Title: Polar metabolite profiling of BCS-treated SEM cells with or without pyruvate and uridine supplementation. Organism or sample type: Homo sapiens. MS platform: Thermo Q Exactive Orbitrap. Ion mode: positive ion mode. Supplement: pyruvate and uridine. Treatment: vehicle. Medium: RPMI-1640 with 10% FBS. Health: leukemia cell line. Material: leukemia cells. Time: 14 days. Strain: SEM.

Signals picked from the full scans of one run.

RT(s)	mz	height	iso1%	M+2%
501	148.060	1.5e6	8	-
501	336.051	1.2e6	-	-
501	444.054	1.1e6	-	-
501	319.018	9.5e5	17	11
501	177.043	9.1e5	-	-
501	179.040	8.7e5	-	-
501	342.042	8.6e5	-	-
501	173.055	8.6e5	-	-
501	111.007	8.5e5	-	-
501	448.048	8.4e5	-	-
501	285.046	7.6e5	-	-
501	248.016	6.8e5	-	-
502	257.076	6.9e5	13	-
504	230.026	1.5e6	6	-
505	410.071	3.7e6	15	4
505	409.075	9.0e5	-	-
510	165.087	3.2e6	4	-
510	247.092	8.6e5	-	-
511	231.097	6.7e5	-	-
514	178.071	7.7e5	-	-
520	120.065	1.3e7	4	1
520	125.076	5.9e6	-	-
520	156.076	5.1e6	-	-
520	102.055	2.1e6	4	-
520	74.060	1.2e6	5	-
520	107.065	7.6e5	-	-
520	78.067	6.8e5	-	-
523	86.060	1.5e6	-	-
526	156.076	1.4e7	6	1
526	118.079	2.8e6	-	-
526	74.096	1.4e6	-	-
526	110.071	7.7e5	-	-
528	132.065	8.6e7	6	1
528	165.087	2.5e7	-	-
528	132.075	1.6e7	-	-
528	164.084	1.1e6	-	-
529	86.060	2.0e6	5	5
529	355.066	7.8e5	15	-
529	114.055	7.0e5	-	-
531	94.062	1.7e6	-	-
531	189.196	1.4e6	-	-
532	133.068	3.9e6	3	-
532	133.080	9.4e5	16	-
534	104.107	8.0e6	6	-
535	441.160	2.9e7	20	3
535	74.096	1.3e6	-	-
537	258.109	1.3e8	9	1
537	165.087	1.7e7	-	-
537	129.066	9.7e5	-	-
537	450.103	8.4e5	-	-
537	442.126	8.0e5	-	-
537	124.999	7.3e5	-	-
538	90.055	1.6e7	3	-
538	94.062	3.7e6	-	-
538	232.042	2.9e6	7	-
538	143.056	2.6e6	-	-
540	333.084	4.7e7	11	4
540	336.088	7.8e6	8	4
540	337.029	4.4e6	17	9
540	319.018	1.3e6	17	10
541	192.050	7.0e6	7	-
541	174.039	4.7e6	6	-
541	210.060	1.9e6	6	-
541	251.036	1.9e6	-	-
543	126.022	2.4e7	2	5
544	129.018	5.1e6	6	-
544	194.065	3.6e6	7	-
544	323.093	9.1e5	-	-
544	178.070	7.2e5	-	-
544	159.028	7.2e5	-	-
546	177.039	3.4e7	7	1
546	361.055	1.3e7	13	3
546	141.018	7.9e6	6	-
546	84.044	3.4e6	-	-
546	368.080	2.7e6	16	4
546	373.035	8.7e5	18	-
546	113.023	7.4e5	-	-
547	199.021	4.8e6	8	2
547	110.027	3.9e6	-	-
547	95.012	3.1e6	-	-
547	394.076	1.5e6	13	-
547	367.003	9.7e5	-	-
547	486.070	7.7e5	16	-
548	378.081	4.0e6	15	4
548	360.059	2.9e6	-	-
548	72.080	6.5e5	-	-
550	170.057	3.6e7	4	1
550	348.068	5.3e6	12	4
550	237.005	1.2e6	-	-
551	255.016	1.3e6	-	-
551	276.997	9.0e5	-	-
553	377.085	1.1e6	-	-
553	130.043	9.3e5	-	-
554	84.044	1.5e7	4	-
554	171.076	5.8e6	10	-
556	130.049	3.3e8	0	1
556	147.076	2.6e8	0	1
556	131.053	1.9e7	2	-
556	148.079	1.5e7	2	1
556	101.071	4.2e6	6	-
